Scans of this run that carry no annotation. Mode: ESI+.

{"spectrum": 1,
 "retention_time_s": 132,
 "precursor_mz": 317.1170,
 "ms2": [[94.9309, 7], [99.0424, 8], [105.0332, 39], [106.0374, 8], [123.0416, 8], [139.1438, 7], [149.0582, 100], [150.0616, 20], [152.0472, 6], [167.0660, 7], [172.1146, 11], [177.0885, 12], [178.0943, 8], [179.0263, 7], [188.1094, 7], [190.0148, 6], [190.9587, 7], [192.0730, 7], [208.1343, 7], [221.0903, 8], [227.0867, 21], [229.1087, 8], [230.8575, 8], [235.0950, 10], [249.1843, 7], [252.0895, 7], [268.0874, 6], [308.2457, 9]]}

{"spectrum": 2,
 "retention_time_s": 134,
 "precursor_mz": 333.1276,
 "ms2": [[105.0323, 13], [122.0337, 3], [124.0294, 3], [137.0585, 11], [145.0615, 3], [149.0589, 100], [149.1098, 3], [150.0616, 15], [151.0645, 3], [155.1097, 3], [167.0697, 16], [168.0568, 3], [169.0842, 3], [176.0493, 3], [178.0758, 3], [181.0677, 3], [185.0813, 3], [197.0564, 3], [197.0815, 3], [220.0723, 4], [239.0212, 4], [304.1251, 3], [311.1988, 3], [315.1277, 3], [320.0999, 4], [321.6777, 4], [329.1086, 3], [331.2171, 5]]}

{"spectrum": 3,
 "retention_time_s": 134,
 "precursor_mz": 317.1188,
 "ms2": [[99.0721, 8], [105.0328, 37], [107.0491, 8], [135.0838, 9], [138.0695, 7], [149.0590, 100], [150.0609, 37], [157.1044, 8], [167.0660, 8], [170.0499, 9], [185.0795, 9], [190.0230, 8], [192.0620, 9], [194.0558, 33], [195.0557, 10], [197.0796, 12], [209.0816, 17], [211.0789, 7], [223.0909, 7], [224.0392, 9], [227.0927, 18], [251.0937, 8], [251.2411, 10], [261.0603, 8], [263.0868, 21], [279.1234, 7], [281.1048, 13], [312.1852, 8]]}

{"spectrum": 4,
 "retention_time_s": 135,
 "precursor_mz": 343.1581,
 "ms2": [[105.0322, 52], [106.0354, 7], [127.0074, 7], [140.0506, 7], [147.0486, 6], [163.0741, 100], [163.1167, 8], [164.0808, 9], [165.0696, 6], [183.1040, 7], [186.9251, 6], [213.0448, 6], [220.0782, 6], [225.2162, 7], [253.1386, 11], [256.0349, 6], [256.0572, 7], [259.0660, 10], [264.1371, 6], [265.1721, 6], [276.0792, 7], [300.0801, 7], [307.1785, 7], [311.1883, 7], [317.1969, 6], [323.1270, 6], [324.1393, 7], [341.2650, 8]]}

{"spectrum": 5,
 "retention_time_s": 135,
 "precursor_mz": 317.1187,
 "ms2": [[105.0325, 17], [149.0243, 6], [149.0586, 100], [150.0625, 17], [151.0623, 7], [167.0685, 6], [177.0891, 7], [179.0321, 5], [182.0543, 8], [184.0720, 6], [185.0825, 6], [189.0512, 7], [194.0546, 26], [195.0679, 9], [197.0777, 8], [198.0763, 14], [209.0784, 36], [210.0821, 11], [220.1076, 7], [221.0804, 6], [227.0914, 10], [235.0922, 7], [251.0903, 9], [252.0977, 8], [263.0918, 16], [264.0912, 9], [281.1004, 17], [315.1685, 8]]}

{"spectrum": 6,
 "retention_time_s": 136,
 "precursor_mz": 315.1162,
 "ms2": [[100.0441, 9], [105.0320, 48], [105.0631, 9], [106.0349, 8], [109.0641, 7], [115.0533, 9], [139.0688, 9], [149.0580, 100], [150.0626, 18], [161.0664, 8], [163.0379, 7], [163.0710, 7], [177.0875, 9], [179.0348, 8], [189.0813, 9], [195.0576, 8], [209.0815, 9], [227.0898, 14], [237.0916, 7], [257.2373, 8], [277.0446, 8], [281.0965, 12], [286.1121, 7], [293.2076, 10], [297.1015, 7], [304.0677, 8], [313.0920, 7], [313.1941, 12]]}

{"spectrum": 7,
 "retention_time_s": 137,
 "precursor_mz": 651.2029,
 "ms2": [[151.0436, 10], [163.0760, 8], [177.9803, 8], [178.9976, 9], [186.9142, 9], [223.1116, 8], [309.1364, 11], [309.1711, 5], [311.1452, 14], [323.1448, 11], [331.0228, 8], [333.0697, 8], [336.0772, 8], [337.1033, 100], [338.1073, 33], [339.1019, 6], [339.1497, 6], [342.9201, 8], [344.9665, 8], [365.1326, 14], [373.1944, 10], [465.1979, 8], [481.1645, 8], [562.9421, 13], [583.6682, 8], [608.1620, 8], [615.1639, 8]]}

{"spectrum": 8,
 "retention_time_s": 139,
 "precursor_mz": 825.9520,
 "ms2": [[92.0340, 25], [121.1020, 28], [204.9699, 28], [236.9620, 28], [245.8933, 32], [245.9372, 26], [246.1461, 26], [250.9921, 28], [252.9361, 26], [263.9023, 100], [265.8959, 98], [308.0501, 30], [311.9111, 33], [315.8938, 26], [317.1047, 26], [325.1242, 26], [325.9529, 26], [340.9202, 27], [341.9415, 26], [358.8894, 40], [411.9365, 26], [469.9154, 42], [556.4653, 27], [581.9362, 46], [584.9128, 28], [653.8772, 27], [693.9411, 84], [822.0063, 32]]}

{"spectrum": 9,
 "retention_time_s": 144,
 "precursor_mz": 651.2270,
 "ms2": [[105.0692, 6], [225.0372, 7], [243.0523, 6], [248.0619, 7], [266.1474, 6], [268.1426, 7], [278.0250, 8], [280.1507, 7], [281.0965, 6], [307.1122, 6], [309.1364, 15], [313.1668, 8], [337.1029, 100], [338.1061, 22], [365.1404, 11], [366.1289, 7], [375.9649, 7], [427.1130, 7], [433.0793, 8], [459.1328, 6], [467.1937, 6], [478.1552, 7], [494.1114, 7], [498.5807, 6], [649.1577, 6]]}

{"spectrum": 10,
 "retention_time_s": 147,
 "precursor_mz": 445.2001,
 "ms2": [[105.0312, 10], [105.0694, 7], [117.0656, 6], [119.0823, 6], [123.0769, 12], [127.0388, 6], [137.0667, 7], [142.0813, 8], [147.0785, 7], [149.0952, 7], [157.0988, 6], [158.0704, 6], [163.0735, 7], [188.0685, 6], [194.0870, 7], [196.0919, 7], [209.1509, 7], [223.1355, 6], [225.0343, 6], [235.1344, 10], [247.1288, 30], [255.1099, 8], [265.1412, 100], [266.1492, 34], [267.1543, 6], [311.0375, 7], [311.1041, 7], [426.1358, 7]]}

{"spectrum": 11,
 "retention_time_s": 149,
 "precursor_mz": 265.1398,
 "ms2": [[103.0579, 8], [109.0626, 14], [115.0533, 12], [127.0746, 8], [147.0766, 10], [159.1161, 12], [173.1316, 12], [181.0650, 8], [187.1133, 12], [189.0950, 11], [191.0621, 8], [193.0847, 20], [199.1130, 13], [201.1292, 14], [202.1254, 8], [207.0979, 8], [211.1154, 12], [218.0887, 13], [223.0482, 8], [227.1268, 10], [229.1163, 8], [242.0769, 8], [247.1313, 21], [249.1115, 20], [251.0853, 8], [255.0796, 8], [262.0569, 8], [265.1418, 100]]}

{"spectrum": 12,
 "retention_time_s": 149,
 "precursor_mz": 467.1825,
 "ms2": [[105.0692, 4], [125.0566, 4], [137.0900, 4], [140.0482, 5], [151.0383, 8], [153.1252, 4], [173.0679, 5], [181.0409, 5], [184.0197, 4], [197.0926, 4], [201.0788, 5], [210.1209, 4], [232.0703, 4], [239.1212, 3], [251.0299, 4], [268.0775, 4], [295.0809, 4], [313.0955, 4], [325.1443, 5], [329.0110, 5], [377.1068, 5], [411.1016, 4], [427.3719, 4], [443.2332, 3], [464.1821, 5], [465.0949, 4], [465.2003, 3], [467.1865, 100]]}

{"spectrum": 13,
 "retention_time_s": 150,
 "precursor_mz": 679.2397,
 "ms2": [[167.0659, 6], [227.1238, 6], [250.9827, 5], [257.0984, 6], [263.0847, 5], [263.1201, 6], [269.0485, 5], [280.1573, 5], [289.0994, 5], [310.9954, 5], [335.1412, 7], [337.1034, 41], [338.1100, 12], [339.1935, 6], [350.0404, 5], [351.1340, 6], [365.1335, 100], [366.1341, 22], [367.2122, 8], [417.2681, 5], [442.0959, 7], [499.0203, 5], [503.1638, 5], [516.4737, 6], [554.6846, 5], [578.9275, 5], [601.7219, 6], [628.9539, 6]]}

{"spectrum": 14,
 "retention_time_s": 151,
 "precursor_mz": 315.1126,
 "ms2": [[105.0325, 49], [130.9678, 10], [143.0760, 10], [149.0592, 100], [150.0623, 22], [151.0494, 7], [155.0676, 7], [155.9949, 7], [165.0686, 11], [169.0583, 7], [177.0893, 11], [191.1074, 8], [195.0493, 16], [196.0223, 9], [196.0863, 8], [203.0912, 9], [204.0784, 7], [213.1173, 7], [228.0746, 7], [247.0953, 8], [248.0933, 8], [249.2188, 8], [251.1150, 7], [262.9686, 8], [279.1351, 13], [280.1640, 8], [281.1196, 8], [313.1573, 11]]}

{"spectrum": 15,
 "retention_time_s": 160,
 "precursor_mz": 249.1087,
 "ms2": [[105.0668, 4], [115.0518, 11], [117.0676, 6], [125.0945, 7], [128.0612, 5], [129.0667, 8], [131.0485, 4], [141.0683, 7], [142.0745, 3], [159.0797, 11], [161.0589, 4], [161.0901, 5], [172.0501, 7], [187.0734, 12], [189.0881, 10], [201.9878, 3], [204.0767, 4], [205.0863, 4], [215.0198, 6], [215.0568, 4], [215.1248, 8], [216.0781, 6], [218.0889, 3], [220.0782, 3], [221.1173, 5], [231.1003, 5], [240.0489, 3], [249.1103, 100]]}

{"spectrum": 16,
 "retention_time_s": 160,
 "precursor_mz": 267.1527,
 "ms2": [[95.0850, 4], [115.0531, 7], [116.0613, 6], [128.0603, 6], [129.0695, 6], [132.0577, 4], [141.0678, 10], [156.0521, 3], [157.0628, 7], [158.0703, 3], [159.0805, 6], [173.0571, 7], [174.0692, 3], [181.0632, 3], [184.0549, 3], [187.0312, 3], [187.0750, 5], [189.0877, 8], [201.0529, 4], [205.0829, 7], [219.0972, 6], [221.1164, 6], [231.0991, 8], [249.1113, 100], [250.1152, 18], [251.1115, 3], [265.1384, 21], [267.1555, 78]]}

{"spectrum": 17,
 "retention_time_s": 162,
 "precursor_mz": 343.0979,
 "ms2": [[99.0800, 6], [105.0330, 46], [110.0360, 6], [122.0359, 10], [153.0171, 6], [153.0565, 6], [163.0740, 100], [164.0763, 18], [165.0778, 7], [177.0903, 6], [181.0481, 29], [182.0483, 9], [182.1261, 6], [183.0556, 6], [191.0687, 6], [199.0570, 6], [224.0720, 6], [234.0768, 7], [261.0530, 6], [267.0468, 7], [267.1118, 11], [273.1372, 7], [284.0846, 6], [291.0907, 7], [314.0956, 8], [315.1183, 7], [341.1848, 6], [341.2252, 6]]}

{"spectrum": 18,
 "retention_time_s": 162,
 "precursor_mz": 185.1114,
 "ms2": [[94.9987, 9], [97.9735, 12], [101.9482, 8], [102.0466, 10], [105.0672, 9], [107.0841, 8], [112.0156, 8], [113.0618, 16], [113.9624, 8], [116.9485, 8], [116.9657, 9], [117.9309, 9], [117.9763, 19], [123.0417, 8], [126.9380, 8], [133.9448, 8], [140.0483, 8], [143.9359, 9], [149.1293, 8], [151.0706, 10], [160.0739, 9], [161.9685, 8], [163.9368, 11], [165.0574, 9], [167.0686, 8], [174.9721, 10], [177.9751, 9], [185.1129, 100]]}

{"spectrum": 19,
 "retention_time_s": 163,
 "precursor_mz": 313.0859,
 "ms2": [[105.0317, 29], [107.0841, 6], [125.0945, 6], [127.1128, 5], [141.0901, 5], [145.1009, 6], [146.1122, 7], [149.0588, 100], [150.0612, 12], [151.0382, 6], [165.0191, 7], [167.1071, 6], [175.1168, 5], [178.9977, 8], [179.0376, 7], [179.0615, 5], [181.0490, 6], [193.1216, 6], [206.0315, 6], [208.0111, 6], [210.1269, 7], [219.0854, 8], [227.0850, 5], [244.0422, 6], [246.0652, 7], [279.1202, 11], [293.0853, 6], [296.0950, 7]]}

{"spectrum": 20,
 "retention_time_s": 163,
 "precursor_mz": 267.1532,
 "ms2": [[91.0534, 2], [105.0325, 3], [105.0713, 2], [115.0513, 3], [122.1062, 3], [123.1144, 3], [128.0650, 2], [131.0566, 3], [141.0878, 2], [151.0706, 3], [157.0870, 2], [165.0574, 3], [167.0840, 3], [169.1230, 3], [182.0375, 3], [196.0836, 3], [205.0840, 4], [207.0630, 3], [209.1161, 3], [218.1623, 3], [226.0166, 3], [231.1355, 2], [233.0801, 3], [244.9686, 3], [249.1074, 4], [262.8752, 3], [265.1357, 14], [267.1550, 100]]}

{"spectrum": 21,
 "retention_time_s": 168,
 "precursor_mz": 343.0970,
 "ms2": [[92.0588, 5], [105.0328, 37], [108.0201, 5], [109.0246, 5], [125.0569, 6], [127.0387, 5], [128.0582, 5], [138.0344, 6], [140.0411, 5], [147.0798, 6], [155.0824, 8], [161.0562, 7], [163.0744, 100], [164.0786, 9], [171.0676, 10], [175.0824, 5], [181.0494, 84], [182.0571, 8], [191.0341, 7], [199.0620, 12], [219.0764, 6], [270.0505, 5], [315.1216, 5], [325.0910, 9], [325.1959, 5], [327.1492, 5], [331.2136, 7], [341.1577, 7]]}

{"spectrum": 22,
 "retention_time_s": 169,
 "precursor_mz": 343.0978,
 "ms2": [[97.0266, 4], [99.0403, 4], [103.0552, 5], [105.0327, 32], [109.0246, 6], [110.0359, 4], [121.0210, 4], [125.0197, 6], [133.0625, 5], [137.0582, 5], [140.0500, 9], [151.0387, 4], [155.0704, 9], [163.0743, 62], [164.0765, 7], [165.0768, 4], [171.0858, 4], [181.0486, 100], [182.0532, 12], [199.0609, 9], [207.1315, 4], [222.1001, 4], [223.1621, 4], [264.0820, 4], [325.0891, 32], [326.0937, 7], [341.1523, 10], [343.1028, 6]]}

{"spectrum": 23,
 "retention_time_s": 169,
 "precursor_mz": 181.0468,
 "ms2": [[95.9719, 6], [97.9679, 15], [101.0954, 7], [107.0477, 7], [107.0677, 8], [109.0631, 7], [118.0367, 6], [119.0475, 9], [120.0780, 6], [121.0983, 12], [122.0995, 6], [123.1166, 10], [125.0655, 6], [133.1015, 6], [147.0407, 13], [148.0425, 6], [148.0652, 7], [151.0705, 6], [153.0548, 15], [159.0641, 6], [161.1294, 6], [163.1315, 23], [166.0267, 6], [168.9781, 7], [171.0606, 12], [179.0703, 10], [179.1108, 6], [181.0485, 100]]}

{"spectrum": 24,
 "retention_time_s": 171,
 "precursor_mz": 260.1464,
 "ms2": [[107.0841, 5], [111.0771, 5], [113.0575, 4], [117.0688, 5], [124.0825, 5], [125.0575, 5], [125.0967, 5], [127.0724, 4], [127.1085, 11], [133.0511, 5], [143.1044, 7], [151.1135, 5], [153.0918, 5], [160.0620, 23], [171.1030, 7], [188.0520, 13], [189.1110, 11], [191.1423, 5], [202.1036, 5], [207.1425, 5], [209.1498, 8], [227.1268, 11], [227.1649, 13], [231.0720, 5], [241.0726, 5], [245.1324, 15], [258.0845, 5], [260.1493, 100]]}

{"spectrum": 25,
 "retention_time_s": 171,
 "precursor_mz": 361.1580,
 "ms2": [[91.0563, 9], [105.0321, 57], [106.0333, 12], [117.0688, 8], [118.0367, 9], [125.0571, 8], [128.9484, 8], [137.0540, 8], [147.0437, 7], [161.0563, 8], [163.0747, 100], [163.8870, 8], [164.0800, 24], [165.0859, 7], [167.0690, 8], [169.0867, 8], [179.0827, 9], [183.1016, 7], [189.0934, 11], [192.1006, 8], [212.0795, 8], [237.1529, 8], [238.0968, 8], [309.1085, 8], [313.1378, 9], [319.1295, 8], [329.1410, 12], [361.1602, 13]]}

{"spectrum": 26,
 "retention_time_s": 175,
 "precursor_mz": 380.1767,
 "ms2": [[121.0385, 7], [121.0626, 8], [125.0611, 7], [135.0399, 8], [135.0768, 10], [150.0692, 23], [151.0705, 9], [155.0799, 8], [157.1218, 9], [185.1216, 7], [191.0618, 8], [202.1007, 7], [209.0847, 9], [216.9979, 8], [225.1057, 8], [239.0733, 8], [241.1405, 8], [247.0859, 8], [248.1380, 100], [249.1412, 9], [249.1905, 8], [263.0814, 7], [287.0073, 8], [305.3170, 8], [321.0930, 8], [325.2102, 8], [355.1915, 8], [378.1605, 8]]}

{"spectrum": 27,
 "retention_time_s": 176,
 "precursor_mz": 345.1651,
 "ms2": [[82.8711, 8], [105.0316, 57], [108.0553, 9], [109.0309, 8], [121.0624, 8], [122.0341, 15], [127.1197, 8], [129.0703, 10], [131.0491, 10], [133.0628, 25], [137.0587, 66], [138.0613, 11], [140.0434, 8], [163.0744, 100], [164.0764, 26], [171.1000, 8], [173.1071, 8], [177.0928, 11], [181.0483, 33], [185.1116, 12], [192.9944, 10], [211.0904, 9], [230.0033, 8], [237.0854, 8], [263.1038, 12], [293.1624, 13], [295.1309, 22], [324.1033, 8]]}

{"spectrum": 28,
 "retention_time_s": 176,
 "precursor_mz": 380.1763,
 "ms2": [[105.0325, 6], [118.0648, 7], [120.0519, 7], [121.0670, 7], [131.9708, 6], [148.0459, 6], [150.0653, 13], [163.0379, 6], [183.1335, 6], [220.1004, 7], [221.1589, 6], [223.0968, 7], [234.1222, 7], [235.0845, 7], [248.1377, 100], [249.1405, 22], [257.0952, 8], [267.1668, 6], [281.0765, 7], [325.0776, 7], [334.6645, 9], [337.1021, 7], [346.0826, 6], [355.1848, 6], [357.1923, 6], [360.2650, 6], [361.1481, 7], [380.1763, 7]]}

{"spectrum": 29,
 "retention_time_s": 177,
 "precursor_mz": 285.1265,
 "ms2": [[105.0671, 4], [122.1039, 4], [150.0654, 5], [156.0545, 5], [166.1062, 5], [170.0602, 5], [181.0543, 4], [183.0976, 6], [187.1670, 4], [205.0736, 4], [207.1373, 6], [223.0938, 4], [223.1295, 11], [224.1374, 5], [232.1369, 4], [242.1697, 4], [245.0664, 8], [247.2393, 8], [249.1452, 4], [249.2595, 4], [251.1292, 6], [253.0405, 4], [253.1448, 5], [263.0805, 5], [269.1375, 5], [283.0432, 4], [283.1479, 12], [285.1293, 100]]}

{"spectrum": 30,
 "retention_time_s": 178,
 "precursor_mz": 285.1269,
 "ms2": [[106.0374, 7], [107.0861, 7], [109.1036, 8], [115.9636, 7], [122.0732, 8], [128.0784, 6], [134.0966, 6], [135.0838, 6], [139.0828, 6], [139.1133, 8], [141.0641, 7], [142.0671, 6], [149.1292, 9], [153.0244, 7], [183.0995, 6], [185.1137, 8], [191.1016, 7], [208.0282, 6], [226.1839, 6], [227.0609, 7], [247.2391, 8], [251.1226, 10], [256.1143, 6], [261.0382, 16], [263.0790, 12], [265.1379, 10], [269.1382, 11], [285.1306, 100]]}

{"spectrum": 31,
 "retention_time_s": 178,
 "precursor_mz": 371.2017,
 "ms2": [[97.0266, 14], [107.0834, 17], [109.0639, 10], [115.0503, 14], [117.0672, 17], [119.0835, 16], [121.1017, 20], [133.1000, 98], [135.0805, 21], [135.1168, 10], [136.1187, 17], [137.0947, 43], [138.0975, 13], [149.1321, 24], [151.1125, 14], [163.1471, 17], [175.1456, 14], [177.1008, 10], [191.1120, 10], [191.1411, 100], [193.1571, 13], [209.1517, 57], [211.1666, 49], [212.1717, 22], [236.1405, 11], [257.1526, 11], [369.1675, 10], [369.2229, 29]]}

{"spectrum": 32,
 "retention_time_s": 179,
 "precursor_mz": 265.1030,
 "ms2": [[97.0619, 42], [103.0734, 40], [107.0882, 42], [115.0537, 51], [117.0695, 42], [141.0948, 40], [145.0663, 40], [151.0388, 40], [156.0607, 40], [167.1122, 40], [173.0576, 56], [175.1483, 40], [184.8622, 42], [189.1154, 58], [190.0565, 85], [193.1010, 44], [205.0873, 100], [207.1774, 51], [208.2117, 42], [217.0828, 49], [227.0759, 45], [235.0968, 40], [249.1465, 42], [250.1473, 42], [263.0815, 45], [263.1257, 98], [263.2298, 40], [265.1008, 69]]}

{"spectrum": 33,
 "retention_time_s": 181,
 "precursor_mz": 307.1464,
 "ms2": [[94.0669, 31], [118.0432, 32], [123.1166, 27], [125.0589, 31], [135.0468, 29], [145.0638, 24], [165.0650, 28], [167.0711, 56], [167.0916, 29], [176.0572, 27], [179.0907, 33], [193.0414, 41], [195.1353, 27], [210.0518, 31], [212.9983, 27], [223.1414, 27], [229.0665, 28], [231.8766, 26], [233.1134, 26], [234.0584, 32], [238.0538, 31], [250.0889, 26], [263.0991, 33], [269.1855, 26], [285.1108, 29], [287.0815, 32], [289.0420, 26], [305.1335, 100]]}

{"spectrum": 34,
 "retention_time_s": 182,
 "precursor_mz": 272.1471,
 "ms2": [[105.0243, 6], [113.0279, 7], [120.0410, 6], [128.0559, 7], [131.0862, 8], [133.0970, 7], [158.9964, 7], [160.0640, 7], [172.0597, 12], [173.0649, 17], [175.0787, 8], [181.0436, 6], [193.1574, 6], [198.0679, 6], [199.1074, 6], [214.1081, 7], [220.1312, 6], [221.1530, 7], [228.0626, 7], [230.2234, 7], [239.1194, 6], [247.2297, 9], [251.0975, 8], [252.1778, 6], [257.2440, 6], [267.0758, 7], [269.1039, 6], [272.1482, 100]]}

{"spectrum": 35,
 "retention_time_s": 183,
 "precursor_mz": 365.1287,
 "ms2": [[109.0620, 66], [134.0367, 63], [137.0588, 100], [141.0948, 68], [152.0103, 53], [191.1428, 53], [210.1008, 84], [216.0413, 79], [234.0827, 53], [251.1244, 53], [255.1734, 79], [271.1005, 58], [274.1829, 61], [301.0865, 58], [313.0991, 50], [327.2176, 50], [329.0976, 53], [332.1995, 50], [337.3979, 58], [345.0921, 50], [347.1264, 61], [349.1946, 42], [362.1922, 61], [363.1811, 61], [363.2497, 58]]}

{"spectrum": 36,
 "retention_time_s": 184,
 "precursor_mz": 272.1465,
 "ms2": [[103.0754, 8], [107.0750, 7], [109.0620, 7], [115.0746, 9], [121.0998, 10], [123.1188, 7], [139.1086, 7], [145.1021, 6], [149.0572, 8], [167.0659, 7], [172.0617, 10], [173.0707, 15], [187.0637, 7], [207.1365, 7], [209.8444, 6], [211.0932, 15], [215.0926, 7], [219.1344, 10], [229.2149, 11], [232.1066, 7], [242.0583, 7], [245.0675, 6], [248.0368, 8], [251.0804, 11], [252.0975, 7], [257.2459, 10], [263.0817, 11], [272.1488, 100]]}

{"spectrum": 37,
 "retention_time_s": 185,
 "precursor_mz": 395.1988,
 "ms2": [[139.1485, 8], [141.0004, 7], [150.0874, 7], [164.0805, 6], [167.0660, 6], [177.0955, 7], [183.0744, 6], [202.0810, 6], [203.1394, 6], [209.1164, 7], [233.0800, 7], [248.2530, 8], [262.1577, 7], [265.0976, 6], [283.0333, 7], [284.1985, 6], [292.0547, 7], [311.1462, 6], [323.2271, 7], [331.1097, 6], [331.2173, 6], [347.1852, 6], [377.1842, 6], [378.2081, 7], [389.1667, 7], [393.1849, 21], [393.2265, 17], [395.2021, 100]]}

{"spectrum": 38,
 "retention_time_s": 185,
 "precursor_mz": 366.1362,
 "ms2": [[105.0346, 8], [125.0967, 9], [142.0742, 9], [171.0729, 10], [173.0967, 9], [184.0845, 13], [197.1290, 8], [215.0868, 8], [217.0683, 8], [225.1059, 10], [237.1069, 12], [247.0078, 10], [248.1386, 12], [249.1411, 12], [251.1276, 8], [261.1888, 9], [268.0971, 8], [275.1509, 8], [307.1820, 9], [313.0992, 8], [314.1343, 7], [323.0377, 7], [329.1734, 9], [335.1267, 8], [336.0700, 9], [342.1769, 8], [349.1978, 8], [366.1368, 100]]}

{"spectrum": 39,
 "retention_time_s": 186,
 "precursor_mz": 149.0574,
 "ms2": [[102.0346, 4], [104.0061, 4], [105.0326, 33], [106.0365, 12], [119.0840, 3], [130.0061, 3], [130.9656, 4], [132.0098, 4], [149.0593, 100]]}

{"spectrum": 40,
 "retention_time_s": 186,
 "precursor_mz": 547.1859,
 "ms2": [[121.0058, 6], [153.0540, 6], [160.9908, 4], [181.0478, 11], [183.0529, 7], [199.0688, 5], [229.9220, 4], [233.0767, 16], [237.2295, 5], [273.0320, 4], [275.1650, 4], [330.1049, 4], [337.1036, 100], [338.1053, 18], [339.1124, 8], [341.9123, 4], [343.1016, 7], [388.1125, 4], [397.4785, 4], [440.4756, 5], [444.1426, 4], [500.4962, 4], [503.1886, 6], [505.2757, 7], [519.1931, 5], [526.9954, 7], [527.9833, 4], [547.1789, 12]]}

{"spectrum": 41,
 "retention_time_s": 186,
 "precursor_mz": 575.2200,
 "ms2": [[105.0692, 5], [198.0121, 4], [221.1029, 5], [231.1295, 4], [233.0786, 24], [233.1166, 5], [234.0859, 8], [234.9933, 6], [243.0617, 5], [261.1085, 5], [265.1430, 5], [267.0598, 5], [268.0581, 6], [272.0539, 5], [303.1187, 5], [307.1925, 5], [314.6702, 5], [333.1643, 5], [362.1160, 6], [365.1346, 100], [366.1344, 32], [367.1450, 10], [368.8939, 6], [381.0462, 12], [397.1774, 5], [474.1603, 5], [519.2202, 7], [573.1797, 7]]}

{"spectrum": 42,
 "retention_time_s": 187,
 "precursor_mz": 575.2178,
 "ms2": [[179.0056, 3], [179.0588, 3], [204.0841, 3], [227.1328, 4], [233.0770, 8], [245.0775, 3], [247.0797, 3], [250.0450, 5], [263.1208, 3], [267.0485, 4], [269.0410, 4], [285.0646, 4], [287.0638, 4], [311.1252, 3], [337.1018, 4], [347.9420, 4], [351.1759, 4], [365.1339, 100], [365.2030, 4], [366.1392, 20], [367.1426, 13], [381.0500, 6], [443.1668, 4], [470.1597, 3], [498.4920, 4], [543.3369, 3], [554.5443, 3], [570.2065, 4]]}

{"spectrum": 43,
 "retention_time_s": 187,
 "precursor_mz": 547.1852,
 "ms2": [[173.9899, 5], [181.0514, 5], [182.0510, 5], [185.0838, 4], [212.9229, 4], [233.0773, 15], [271.1462, 4], [280.0177, 4], [301.1005, 4], [333.1388, 4], [335.1843, 5], [337.1021, 100], [337.6829, 4], [338.1049, 19], [338.2092, 4], [339.1094, 12], [343.0968, 6], [386.1916, 4], [429.1866, 5], [477.1303, 4], [492.7954, 4], [496.2219, 4], [508.9961, 4], [526.9886, 12], [528.0049, 4], [536.9925, 4], [538.4863, 4], [545.1915, 5]]}

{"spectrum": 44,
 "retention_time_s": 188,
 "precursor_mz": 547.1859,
 "ms2": [[110.0296, 4], [115.9572, 5], [139.0055, 4], [171.0598, 4], [181.0468, 12], [195.0826, 4], [227.1302, 4], [229.0364, 5], [233.0761, 22], [256.1398, 4], [284.0241, 4], [301.0901, 4], [310.1789, 4], [334.1264, 4], [335.1339, 4], [337.1034, 100], [338.1074, 16], [339.1024, 8], [339.1787, 4], [343.1101, 6], [345.1069, 4], [355.0650, 4], [358.1624, 4], [365.7196, 4], [371.2228, 5], [375.1365, 4], [417.1218, 4], [527.9956, 6]]}

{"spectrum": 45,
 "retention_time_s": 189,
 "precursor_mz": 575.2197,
 "ms2": [[133.0694, 4], [137.0970, 4], [138.0945, 5], [192.0702, 4], [204.0840, 4], [210.0748, 5], [233.0786, 14], [250.0574, 5], [255.0876, 4], [265.0813, 4], [297.1383, 4], [337.1041, 8], [346.0715, 4], [365.1347, 100], [365.2697, 4], [366.1385, 24], [367.1370, 11], [367.1832, 4], [367.2763, 6], [380.1359, 4], [405.1932, 4], [407.6943, 4], [466.1503, 4], [473.1994, 4], [496.1818, 4], [496.5539, 4], [538.3292, 4], [573.2452, 4]]}

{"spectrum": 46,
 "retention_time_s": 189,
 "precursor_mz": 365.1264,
 "ms2": [[105.0692, 33], [107.0462, 49], [108.0139, 46], [116.0514, 75], [119.0823, 39], [125.0967, 38], [145.0686, 36], [149.0928, 38], [150.0240, 38], [150.0688, 34], [163.0684, 33], [183.1039, 33], [194.1163, 33], [207.0915, 39], [235.0876, 36], [243.1005, 38], [247.0796, 38], [247.1265, 36], [248.1342, 100], [249.1528, 34], [250.7716, 38], [262.1303, 38], [267.0865, 67], [269.0876, 38], [309.2010, 36], [331.2109, 34], [359.0547, 36], [363.1726, 62]]}

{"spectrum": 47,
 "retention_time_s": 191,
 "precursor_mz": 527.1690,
 "ms2": [[113.0278, 4], [125.0559, 5], [133.1038, 4], [137.0643, 4], [153.0527, 15], [155.0696, 4], [177.0478, 5], [181.0481, 100], [182.0502, 12], [183.0551, 4], [185.0806, 20], [186.0825, 5], [186.1050, 4], [199.0566, 20], [200.0680, 4], [211.0893, 4], [229.0785, 4], [301.0964, 4], [315.1604, 5], [321.1771, 6], [325.0903, 17], [343.1008, 18], [344.1093, 4], [345.1437, 4], [350.1407, 4], [365.1364, 8], [412.1221, 4], [525.1705, 5]]}

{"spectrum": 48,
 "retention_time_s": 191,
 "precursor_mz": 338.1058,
 "ms2": [[105.0325, 10], [137.0597, 11], [149.0660, 12], [151.0363, 13], [161.0789, 23], [170.9896, 12], [180.1805, 12], [181.0834, 11], [184.1276, 11], [202.1007, 13], [203.1053, 13], [217.1150, 12], [230.0666, 22], [235.0937, 11], [240.1165, 10], [251.1685, 11], [256.0856, 13], [267.0530, 13], [276.1749, 12], [299.2953, 12], [300.0662, 11], [303.2326, 15], [304.3069, 12], [317.0409, 12], [335.1884, 11], [336.1826, 19], [336.2740, 12], [338.1056, 100]]}

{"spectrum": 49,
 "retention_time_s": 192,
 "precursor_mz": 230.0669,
 "ms2": [[90.8951, 6], [95.0917, 6], [99.0483, 5], [104.9530, 5], [105.0313, 49], [106.0380, 10], [107.0408, 6], [107.0861, 6], [109.1035, 5], [135.1184, 6], [149.0585, 100], [150.0605, 18], [160.9881, 6], [163.0303, 7], [175.0930, 9], [183.0608, 7], [186.9512, 8], [189.0403, 6], [198.0064, 6], [207.0575, 5], [211.0956, 65], [211.1298, 13], [211.1705, 8], [212.0962, 21], [213.1107, 6], [216.0266, 6], [218.0946, 8], [230.0696, 14]]}

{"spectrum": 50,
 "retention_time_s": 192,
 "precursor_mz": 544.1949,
 "ms2": [[91.0506, 4], [97.0246, 5], [105.0732, 5], [109.0267, 6], [150.0605, 4], [153.0517, 9], [154.0615, 5], [165.0818, 5], [171.0780, 6], [181.0485, 70], [182.0519, 6], [185.0794, 12], [199.0591, 13], [207.0457, 5], [233.0741, 10], [277.1306, 5], [285.0771, 5], [335.1047, 6], [337.1036, 100], [337.1687, 5], [338.1054, 20], [343.1046, 17], [382.1348, 5], [385.1840, 5], [451.5019, 5], [498.4989, 11], [510.2840, 5], [514.5204, 5]]}

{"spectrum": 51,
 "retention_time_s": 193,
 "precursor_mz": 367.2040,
 "ms2": [[97.0638, 3], [105.0365, 3], [123.0416, 3], [124.0470, 3], [149.0952, 4], [151.0778, 3], [152.0986, 4], [176.1099, 3], [205.0878, 3], [206.0884, 3], [211.9723, 3], [217.0711, 3], [219.1382, 3], [243.1359, 3], [244.1010, 3], [251.1257, 4], [262.1438, 3], [271.1330, 3], [289.1061, 3], [291.1696, 3], [307.1539, 3], [311.1320, 3], [315.1568, 3], [351.2092, 3], [365.1338, 100], [365.1882, 12], [365.2247, 3], [367.2056, 23]]}

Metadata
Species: Homo sapiens
Instrument: maXis
Material: skin swab
Project: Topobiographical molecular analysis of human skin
